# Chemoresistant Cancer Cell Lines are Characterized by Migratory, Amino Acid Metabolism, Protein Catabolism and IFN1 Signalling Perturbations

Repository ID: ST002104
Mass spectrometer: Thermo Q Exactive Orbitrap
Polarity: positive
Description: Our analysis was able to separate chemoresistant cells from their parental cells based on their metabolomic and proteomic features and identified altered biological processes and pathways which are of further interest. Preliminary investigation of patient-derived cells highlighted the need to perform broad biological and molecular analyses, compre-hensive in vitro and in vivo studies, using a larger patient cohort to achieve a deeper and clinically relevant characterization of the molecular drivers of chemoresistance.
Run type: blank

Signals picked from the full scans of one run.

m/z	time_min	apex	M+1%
146.971	19.57	8.5e5	-
133.960	19.58	2.6e5	-
178.881	19.58	2.4e5	-
144.938	19.60	9.1e5	-
146.935	19.60	4.2e5	-
324.866	19.60	3.3e5	-
145.005	19.61	1.1e6	-
186.124	19.61	3.1e5	-
106.957	19.61	2.6e5	-
145.030	19.63	8.9e5	-
300.811	19.63	3.4e5	-
340.315	19.63	3.4e5	-
388.253	19.63	2.9e5	-
413.288	19.67	5.7e5	-
194.877	19.67	3.7e5	-
105.957	19.67	2.5e5	-
144.104	19.69	4.4e5	-
145.869	19.69	3.8e5	-
355.223	19.70	2.6e5	-
144.934	19.72	5.8e5	-
324.826	19.72	3.4e5	-
178.880	19.72	2.8e5	-
144.966	19.73	1.0e6	-
146.964	19.73	4.5e5	-
355.154	19.73	2.2e5	-
194.084	19.73	2.1e5	-
100.112	19.75	4.2e5	-
177.128	19.77	2.2e5	-
360.739	19.78	2.9e5	-
129.958	19.78	2.3e5	-
146.961	19.80	7.5e5	-
146.932	19.80	4.4e5	-
120.102	19.80	2.6e5	-
258.110	19.81	2.7e5	-
145.030	19.83	8.7e5	-
456.352	19.84	3.1e5	-
660.681	19.84	2.9e5	-
522.770	19.86	3.0e5	-
184.074	19.86	1.8e5	-
102.091	19.87	1.4e5	-
131.118	19.89	4.2e5	-
372.249	19.89	3.5e5	-
126.103	19.89	3.0e5	-
130.159	19.89	2.0e5	-
145.027	19.90	8.2e5	-
147.026	19.90	3.6e5	-
498.401	19.90	3.0e5	-
119.060	19.90	2.4e5	-
223.097	19.93	3.0e5	-
324.866	19.93	2.9e5	-
147.000	19.95	6.0e5	-
300.846	19.95	2.1e5	-
144.959	19.96	8.3e5	-
355.223	19.96	3.1e5	-
232.191	19.96	2.5e5	-
234.134	19.96	1.7e5	-
383.217	19.98	3.5e5	-
300.812	19.98	3.1e5	-
105.957	20.00	2.4e5	-
375.239	20.01	4.1e5	-
462.850	20.01	2.6e5	-
250.118	20.03	3.6e5	-
106.957	20.03	2.3e5	-
522.771	20.06	2.5e5	-
342.265	20.07	3.6e5	-
460.771	20.07	2.8e5	-
444.797	20.07	2.8e5	-
343.307	20.09	4.1e5	-
130.159	20.09	2.6e5	-
214.895	20.09	1.8e5	-
841.783	20.10	6.0e5	-
113.071	20.10	2.5e5	-
100.109	20.10	1.9e5	-
126.103	20.10	1.7e5	-
282.840	20.12	4.1e5	-
232.190	20.12	2.3e5	-
277.229	20.13	7.6e5	-
213.178	20.13	3.1e5	-
395.215	20.13	2.8e5	-
120.102	20.13	1.9e5	-
145.001	20.15	9.4e5	-
209.915	20.15	6.9e5	-
119.090	20.15	5.4e5	-
618.074	20.15	4.2e5	-
333.811	20.15	3.3e5	-
186.124	20.15	2.4e5	-
122.969	20.15	2.0e5	-
285.241	20.16	2.9e5	-
344.840	20.18	2.9e5	-
355.154	20.18	2.7e5	-
160.181	20.20	8.8e5	-
200.894	20.20	5.9e5	-
777.185	20.20	4.1e5	-
841.862	20.21	3.7e5	-
161.096	20.21	2.5e5	-
215.094	20.21	2.2e5	-
244.878	20.23	1.2e6	-
242.881	20.23	1.1e6	-
120.982	20.23	8.1e5	-
246.876	20.23	5.8e5	-
